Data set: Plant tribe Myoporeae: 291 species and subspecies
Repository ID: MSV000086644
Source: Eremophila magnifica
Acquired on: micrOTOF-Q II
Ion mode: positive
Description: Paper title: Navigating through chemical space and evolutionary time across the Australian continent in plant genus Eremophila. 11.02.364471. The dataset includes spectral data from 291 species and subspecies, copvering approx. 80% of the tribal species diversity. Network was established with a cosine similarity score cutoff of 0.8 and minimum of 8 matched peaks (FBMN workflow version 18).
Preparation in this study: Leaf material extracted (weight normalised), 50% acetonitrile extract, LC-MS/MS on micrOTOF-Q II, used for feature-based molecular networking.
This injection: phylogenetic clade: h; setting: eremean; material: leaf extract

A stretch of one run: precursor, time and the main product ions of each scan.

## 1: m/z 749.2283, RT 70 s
strong (>30%): 195.0654 213.0760
medium (5-30%): 149.0588 167.0704 177.0555 196.0684 214.0795
weak (<5%): 339.1051 357.1168 375.1310

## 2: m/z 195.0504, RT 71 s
strong (>30%): 77.0389 91.0551 93.0703 121.0653
medium (5-30%): 78.0427 79.0533 81.0330 81.0707 95.0484 103.0546 122.0680 131.0509 149.0623 177.0535
weak (<5%): 92.0608 94.0714 107.0494 150.0657

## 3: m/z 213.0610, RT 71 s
strong (>30%): 91.0567 121.0655 149.0587
medium (5-30%): 67.0565 77.0390 78.0413 79.0559 81.0695 93.0715 99.0114 103.0550 105.0696 121.1238 122.0678

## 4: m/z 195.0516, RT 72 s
strong (>30%): 77.0385 91.0539 93.0704 121.0652
medium (5-30%): 79.0534 81.0355 81.0708 103.0560 105.0672 122.0678 131.0477 149.0620 177.0540
weak (<5%): 78.0421 92.0576 105.0458 119.0504 150.0645

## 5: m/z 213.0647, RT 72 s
strong (>30%): 91.0552 121.0660
medium (5-30%): 77.0403 79.0520 81.0671 93.0776 103.0546 122.0724 149.0626
weak (<5%): 105.0675

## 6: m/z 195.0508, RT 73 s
strong (>30%): 77.0396 91.0541 93.0690 121.0647
medium (5-30%): 78.0440 79.0533 81.0687 92.0565 103.0545 105.0725 122.0688 131.0496 149.0604
weak (<5%): 81.0310 95.0511 104.0591 105.0476 107.0481 119.0523

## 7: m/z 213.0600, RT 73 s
strong (>30%): 91.0522 93.0703 121.0654 149.0593
medium (5-30%): 77.0395 78.0460 79.0548 81.0684 82.0742 103.0526 104.0846 105.0703 107.0499 109.0635 122.0695 131.0518
weak (<5%): 67.0533 99.0413 133.0602 139.0685

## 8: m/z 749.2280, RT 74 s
strong (>30%): 195.0654 213.0761
medium (5-30%): 149.0605 167.0705 177.0553 196.0692 214.0807
weak (<5%): 357.1176

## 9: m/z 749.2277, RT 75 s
strong (>30%): 195.0657 213.0760
medium (5-30%): 149.0599 167.0704 177.0543 196.0686 214.0797
weak (<5%): 357.1179

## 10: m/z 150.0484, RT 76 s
strong (>30%): 77.0389 91.0548 121.0650
medium (5-30%): 65.0361 69.0069 77.0761 78.0452 79.0540 81.0321 81.0713 92.0573 93.0709 95.0517 102.0473 103.0532 105.0444 119.0487 134.0392

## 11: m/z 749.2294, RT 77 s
strong (>30%): 195.0655 213.0762
medium (5-30%): 149.0596 167.0704 177.0549 196.0692 214.0796
weak (<5%): 357.1153 375.1319

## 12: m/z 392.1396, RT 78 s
strong (>30%): 149.0598 167.0694 177.0522 195.0639
medium (5-30%): 85.0285 121.0670 145.0486 150.0659 159.0441 213.0716
weak (<5%): 71.0110 81.0273 122.0685 131.0484 133.0505 151.0862 178.0606 179.0686 196.0699

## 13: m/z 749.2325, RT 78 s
strong (>30%): 195.0658 213.0760
medium (5-30%): 149.0602 167.0700 177.0546 196.0690 214.0796
weak (<5%): 357.1189

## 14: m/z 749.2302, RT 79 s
strong (>30%): 195.0656 213.0758
medium (5-30%): 149.0610 167.0699 177.0558 196.0688 214.0803
weak (<5%): 357.1172

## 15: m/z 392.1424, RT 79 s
strong (>30%): 149.0597 177.0557 195.0650
medium (5-30%): 85.0275 121.0652 150.0624 159.0455 167.0710 177.1142 178.0581 179.0710 196.0683
weak (<5%): 70.0350 91.0358 91.0585 93.0715 97.0272 121.1040 122.0733 215.0985 311.0457

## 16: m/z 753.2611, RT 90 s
strong (>30%): 179.0717 197.0803 215.0929
medium (5-30%): 163.0600 195.0641 196.0795 198.0854 213.0787 216.0884 359.1276 377.1529
weak (<5%): 161.0600 177.0608 180.0661 214.0827 323.1105 325.1175 341.1192 360.1770 374.1401 485.1882 726.0540

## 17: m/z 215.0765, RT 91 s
strong (>30%): 81.0692 105.0705 109.0649 111.0444 133.0675
medium (5-30%): 67.0518 71.0148 77.0370 79.0526 82.0762 83.0461 91.0535 93.0705 94.0714 99.0080 103.0524 123.0795 125.0593 134.0714 135.0807 136.0839 151.0807 153.0483 161.0602 161.0930 162.0615 179.0751 180.0922

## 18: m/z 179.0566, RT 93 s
strong (>30%): 77.0382 79.0547 103.0562 105.0698 133.0638 161.0577
medium (5-30%): 65.0393 80.0574 81.0695 82.0763 90.0466 91.0536 94.0421 95.0514 105.0414 109.0673 109.1030 115.0544 116.0648 118.0401 119.0519 125.0208 135.0787 138.0253 145.0346 146.0359 163.0359
weak (<5%): 109.0284

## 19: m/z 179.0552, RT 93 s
strong (>30%): 77.0386 79.0556 103.0546 105.0702 133.0657 161.0604
medium (5-30%): 80.0241 80.0584 81.0351 81.0695 89.0411 90.0457 91.0541 93.0719 94.0372 99.0089 106.0745 115.0531 117.0702 118.0415 119.0474 120.0575 121.0632 134.0686 135.0851 138.0473 146.0369 163.0405

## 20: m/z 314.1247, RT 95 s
strong (>30%): 121.0649
medium (5-30%): 111.0401 122.0688 194.0823 195.0960

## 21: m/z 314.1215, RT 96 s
strong (>30%): 121.0652
medium (5-30%): 93.0686 105.0652 122.0689 153.0796 194.0823 195.0864
weak (<5%): 94.0724

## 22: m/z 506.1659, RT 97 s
strong (>30%): 147.0430 165.0551
medium (5-30%): 123.0423 148.0460 166.0526
weak (<5%): 85.0280 145.0473

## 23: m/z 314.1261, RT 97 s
strong (>30%): 121.0644
medium (5-30%): 86.0941 93.0696 103.0520 194.0829
weak (<5%): 122.0701 195.0853

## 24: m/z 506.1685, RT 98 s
strong (>30%): 165.0538
medium (5-30%): 123.0429 145.0478 147.0419 163.0592 166.0597
weak (<5%): 245.1362

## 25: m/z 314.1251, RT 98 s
strong (>30%): 121.0651 194.0796
medium (5-30%): 93.0706 122.0669 122.1021 195.1147

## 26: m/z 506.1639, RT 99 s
strong (>30%): 165.0553
medium (5-30%): 123.0417 127.0374 147.0460 166.0603
weak (<5%): 91.0594 103.0509 145.0512 163.0624 167.0639

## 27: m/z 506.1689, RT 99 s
strong (>30%): 165.0545
medium (5-30%): 103.0542 123.0416 145.0532 147.0443 148.0466 166.0597
weak (<5%): 85.0279 91.0497 127.0375 163.0578

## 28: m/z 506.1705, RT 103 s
strong (>30%): 165.0549
medium (5-30%): 123.0461 147.0444 166.0612
weak (<5%): 85.0269 145.0499

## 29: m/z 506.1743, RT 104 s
strong (>30%): 165.0555
medium (5-30%): 123.0424 145.0482 147.0444 163.0647 166.0590
weak (<5%): 85.0294 103.0530

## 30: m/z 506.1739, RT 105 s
strong (>30%): 165.0548
medium (5-30%): 123.0418 147.0459
weak (<5%): 85.0298 166.0615

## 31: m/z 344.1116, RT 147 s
strong (>30%): 123.0454 147.0456 165.0555
medium (5-30%): 82.0411 85.0266 103.0540 104.0597 121.0645 124.0461 127.0389 145.0450 148.0434 166.0612 167.0701
weak (<5%): 97.0300

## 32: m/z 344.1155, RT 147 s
strong (>30%): 123.0442 147.0448 165.0547
medium (5-30%): 85.0261 103.0586 121.0650 124.0465 127.0419 148.0436 149.0606 166.0572
weak (<5%): 81.0316 117.0915

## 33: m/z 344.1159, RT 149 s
strong (>30%): 123.0432 147.0450 165.0548
medium (5-30%): 85.0273 103.0520 121.0629 124.0456 137.0722 145.0565 148.0482
weak (<5%): 104.0551 117.0948 127.0358 166.0621

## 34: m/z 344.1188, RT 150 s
strong (>30%): 123.0469 147.0444 165.0526
medium (5-30%): 85.0291 103.0547 121.0659 145.0508 148.0449 165.1106 166.0598
weak (<5%): 109.0281 124.0458 327.0562

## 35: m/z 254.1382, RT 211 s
strong (>30%): 121.0658 134.0970
medium (5-30%): 91.0522 93.0701 103.0534 122.0758 135.1010
weak (<5%): 77.0392 86.0606 121.1139 174.0768

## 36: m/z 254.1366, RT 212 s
strong (>30%): 121.0654 134.0971
medium (5-30%): 93.0677 103.0551 122.0682
weak (<5%): 78.0385 91.0556 135.0993

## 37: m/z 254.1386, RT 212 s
strong (>30%): 121.0643 134.0947
medium (5-30%): 91.0532 93.0709 103.0578 122.0674 135.0912
weak (<5%): 77.0366 134.1346 135.1155 151.0958 153.0451

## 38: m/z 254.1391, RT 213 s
strong (>30%): 121.0655 134.0960
medium (5-30%): 77.0362 91.0752 93.0686 135.1012
weak (<5%): 103.0534 119.0728 122.0666 122.1169 162.0913

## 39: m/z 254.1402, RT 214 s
strong (>30%): 121.0653 134.0964
medium (5-30%): 93.0708 103.0522 122.0781 135.0983
weak (<5%): 77.0357 91.0583

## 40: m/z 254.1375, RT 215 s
strong (>30%): 121.0643 134.0962
medium (5-30%): 91.0511 93.0697 103.0567 122.0679
weak (<5%): 77.0376

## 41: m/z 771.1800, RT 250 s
strong (>30%): 463.0874 464.0950
medium (5-30%): 147.0667 287.0592 625.1300
weak (<5%): 85.0282 129.0594 288.0591 463.3223 465.1090 466.0879 626.2194 734.9481

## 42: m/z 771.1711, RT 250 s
strong (>30%): 463.0837
medium (5-30%): 85.0268 129.0546 147.0683 287.0529 464.0843 625.1387
weak (<5%): 465.1068 626.1376

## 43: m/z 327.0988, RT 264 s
strong (>30%): 123.0434 147.0438 165.0550
medium (5-30%): 85.0417 103.0539 121.0640 123.0939 124.0379 148.0485 163.0374 166.0568

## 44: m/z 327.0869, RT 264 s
strong (>30%): 123.0433 147.0431 165.0549
medium (5-30%): 85.0291 103.0520 121.0617 124.0461 148.0470 166.0547
weak (<5%): 77.0362 91.0533 95.0664 103.1078 163.0363 165.1281 311.1519

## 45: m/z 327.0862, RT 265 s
strong (>30%): 123.0427 147.0441 165.0550
medium (5-30%): 85.0256 91.0536 103.0538 121.0611 124.0456 148.0459 166.0820
weak (<5%): 166.0566

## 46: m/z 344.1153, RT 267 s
strong (>30%): 123.0449 147.0446 165.0546
medium (5-30%): 85.0303 103.0536 121.0643 124.0455 148.0463 166.0661
weak (<5%): 87.0484 107.0494 147.0971 161.0185

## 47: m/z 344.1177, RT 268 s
strong (>30%): 123.0448 147.0434 165.0543
medium (5-30%): 85.0236 103.0524 121.0635 124.0455 148.0491 166.0570
weak (<5%): 95.0499 97.0254 301.1278 327.1662

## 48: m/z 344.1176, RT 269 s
strong (>30%): 123.0445 147.0431 165.0545
medium (5-30%): 103.0548 121.0668 148.0465 166.0551
weak (<5%): 85.0301

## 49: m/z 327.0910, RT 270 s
strong (>30%): 123.0443 147.0436 165.0539
medium (5-30%): 103.0549 121.0634 124.0494 148.0472 166.0575
weak (<5%): 85.0287 91.0518 95.0550 104.0525 163.0383

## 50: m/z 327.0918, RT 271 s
strong (>30%): 123.0437 147.0442 165.0550
medium (5-30%): 85.0256 91.0503 103.0548 121.0624 124.0501 148.0465 166.0535
weak (<5%): 97.0333

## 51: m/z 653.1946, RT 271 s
strong (>30%): 165.0539
medium (5-30%): 123.0457 147.0430 166.0550
